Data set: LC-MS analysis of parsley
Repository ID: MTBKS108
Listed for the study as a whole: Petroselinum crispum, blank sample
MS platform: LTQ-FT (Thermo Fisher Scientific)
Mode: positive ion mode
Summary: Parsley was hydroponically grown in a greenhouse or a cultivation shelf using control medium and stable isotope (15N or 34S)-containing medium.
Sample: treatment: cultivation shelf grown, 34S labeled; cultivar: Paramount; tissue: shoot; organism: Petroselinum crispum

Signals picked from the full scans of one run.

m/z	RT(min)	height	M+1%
675.2687	55.39	1.3e5	28
511.1024	55.39	1.6e4	16
661.2897	55.43	7.1e4	25
528.3030	55.47	9.9e4	15
821.2537	55.47	6.4e4	28
787.2115	55.47	4.8e4	23
549.2329	55.47	2.0e4	20
490.2399	55.52	7.2e4	14
981.3664	55.52	2.0e4	33
647.2739	55.56	2.8e4	22
831.2395	55.63	9.4e4	25
418.2090	55.63	6.9e4	11
435.1302	55.63	5.7e4	-
671.1098	55.67	5.0e4	15
670.1032	55.67	3.0e4	-
639.1727	55.71	1.3e5	17
644.1510	55.71	8.2e4	50
271.0822	55.71	7.2e4	-
636.1649	55.75	2.5e4	62
952.2465	55.75	1.6e4	88
586.2636	55.79	4.1e4	22
436.1342	55.79	2.8e4	-
905.2494	55.79	1.6e4	57
494.1689	55.82	9.4e4	13
662.2489	55.82	7.5e4	23
923.2910	55.82	3.7e4	38
307.1036	55.82	2.4e4	-
417.1204	55.82	2.3e4	20
723.2200	55.82	1.9e4	35
905.2251	55.82	1.8e4	56
634.1918	55.82	1.6e4	59
271.0822	55.86	9.6e4	8
761.2348	55.86	7.5e4	21
648.2330	55.86	3.5e4	-
634.1971	55.86	2.7e4	35
1106.3631	55.86	2.4e4	45
1069.2530	55.86	1.8e4	59
887.2696	55.86	1.8e4	37
741.2294	55.86	1.6e4	23
289.0930	55.89	1.7e4	-
649.2168	55.93	9.0e4	28
599.1797	55.93	4.3e4	23
291.0874	55.93	2.4e4	-
865.2462	55.97	8.6e4	36
665.1755	55.97	3.8e4	28
829.2257	55.97	3.5e4	-
683.1865	55.97	3.3e4	26
677.2864	55.97	3.1e4	59
613.8416	55.97	2.8e4	-
649.9479	55.97	2.2e4	-
703.1921	56.00	8.3e4	27
1241.3339	56.00	5.6e4	63
847.1995	56.00	2.5e4	38
519.1165	56.03	6.5e4	-
1127.6264	56.03	1.8e4	-
1405.3888	56.03	1.6e4	70
395.0811	56.06	1.1e5	-
437.1293	56.06	8.5e4	-
576.1554	56.06	4.4e4	-
576.1395	56.09	1.9e4	-
395.0246	56.09	1.8e4	-
1184.2538	56.09	1.6e4	-
789.1509	56.13	7.2e4	49
479.1577	56.13	6.3e4	19
1048.3197	56.13	5.0e4	61
562.1562	56.13	3.2e4	-
581.5212	56.13	2.8e4	-
517.7158	56.13	2.7e4	-
750.2003	56.13	2.6e4	-
552.4467	56.13	2.6e4	-
491.1771	56.13	2.3e4	-
747.0849	56.13	2.2e4	-
677.0183	56.13	2.1e4	-
582.1339	56.13	2.1e4	-
436.1159	56.13	1.8e4	-
736.5907	56.13	1.8e4	-
563.8320	56.13	1.7e4	-
847.0610	56.13	1.6e4	-
502.2260	56.13	1.5e4	-
395.0808	56.16	1.3e5	-
1348.3465	56.16	4.9e4	-
581.5276	56.16	2.8e4	-
690.5536	56.16	2.8e4	-
649.9371	56.16	2.8e4	-
480.3922	56.16	2.2e4	-
516.9721	56.16	2.2e4	-
291.0876	56.16	1.9e4	-
1381.0735	56.16	1.7e4	-
541.1232	56.16	1.6e4	-
409.2250	56.16	1.6e4	-
620.2017	56.16	1.6e4	-
441.9610	56.16	1.6e4	-
413.1184	56.20	3.4e4	-
1118.2371	56.20	3.2e4	-
953.1837	56.20	3.0e4	54
613.8268	56.20	3.0e4	-
830.2211	56.20	2.6e4	-
526.1394	56.20	2.3e4	-
967.4125	56.20	2.3e4	-
576.1404	56.20	2.2e4	30
481.1328	56.20	1.5e4	-
1185.2997	56.23	9.0e4	22
705.1873	56.23	4.0e4	-
1117.1657	56.23	3.6e4	62
964.8187	56.23	3.0e4	-
962.2383	56.23	2.9e4	-
613.8153	56.23	2.3e4	-
581.5106	56.23	2.1e4	-
959.6720	56.23	2.1e4	-
526.1303	56.23	1.8e4	-
1381.0461	56.23	1.8e4	-
673.2182	56.23	1.7e4	-
552.4362	56.23	1.7e4	-
436.1169	56.23	1.6e4	-
643.2180	56.27	1.0e5	24
413.1009	56.27	7.3e4	-
935.2341	56.27	6.8e4	39
576.1582	56.27	4.8e4	30
613.8355	56.27	3.4e4	-
581.5319	56.27	3.2e4	-
843.0916	56.27	3.2e4	-
690.5641	56.27	3.0e4	-
413.0919	56.27	2.9e4	-
552.4539	56.27	2.9e4	-
526.1473	56.27	2.9e4	-
396.0857	56.27	2.9e4	-
519.2100	56.27	2.8e4	30
649.9438	56.27	2.7e4	-
626.1478	56.27	2.7e4	33
614.7373	56.27	2.6e4	-
562.0705	56.27	2.5e4	-
480.3985	56.27	2.5e4	-
612.6440	56.27	2.4e4	-
790.2247	56.27	2.3e4	19
576.1898	56.27	2.2e4	-
748.6394	56.27	2.2e4	-
736.5997	56.27	1.8e4	-
409.2294	56.27	1.8e4	-
502.2334	56.27	1.8e4	-
1183.1958	56.27	1.8e4	55
381.0073	56.27	1.7e4	-
1134.2766	56.27	1.6e4	-
441.9666	56.27	1.6e4	-
1134.2626	56.27	1.6e4	54
590.1913	56.30	1.1e5	26
437.1297	56.30	1.0e5	7
1347.3433	56.30	8.8e4	-
359.0778	56.30	6.5e4	18
790.1673	56.30	5.5e4	-
629.2026	56.30	3.2e4	-
562.9498	56.30	2.9e4	-
953.2024	56.30	2.6e4	55
561.1939	56.30	2.0e4	-
589.1228	56.30	1.9e4	30
560.3200	56.30	1.9e4	-
675.7468	56.30	1.8e4	-
1119.2160	56.30	1.7e4	-
549.1276	56.30	1.7e4	-
1165.2887	56.30	1.6e4	-
1201.3050	56.33	2.2e4	52
395.1683	56.33	2.1e4	-
395.0255	56.33	1.9e4	-
264.2333	56.33	1.6e4	-
1117.2357	56.37	5.2e4	-
413.1173	56.37	3.5e4	17
792.2022	56.40	1.1e5	12
581.1304	56.40	7.5e4	-
690.5738	56.40	2.5e4	-
1137.3329	56.40	2.4e4	-
1349.3527	56.40	2.2e4	-
971.2563	56.40	2.0e4	44
291.0874	56.40	2.0e4	-
753.1732	56.40	2.0e4	-
736.6098	56.40	1.6e4	-
409.2340	56.40	1.5e4	-
1104.8860	56.40	1.5e4	-
789.2206	56.43	7.5e4	-
1139.2782	56.43	3.3e4	62
613.8479	56.43	3.0e4	-
526.1564	56.43	2.5e4	-
649.9560	56.43	2.3e4	-
690.5844	56.43	2.2e4	-
581.5491	56.43	2.2e4	-
1120.6028	56.43	2.2e4	-
1001.2321	56.43	2.1e4	53
552.4725	56.43	1.9e4	-
1124.1035	56.43	1.9e4	-
502.2407	56.43	1.6e4	-
1183.2278	56.43	1.6e4	-
789.1608	56.46	1.0e5	-
771.1831	56.46	8.4e4	35
1156.2555	56.46	3.1e4	45
581.5396	56.46	3.0e4	-
552.4634	56.46	2.6e4	-
480.4044	56.46	2.1e4	-
1122.3505	56.46	1.6e4	-
441.9729	56.46	1.5e4	-
673.4209	56.49	1.6e4	28
1144.2574	56.53	2.5e4	102
857.1937	56.53	2.0e4	74
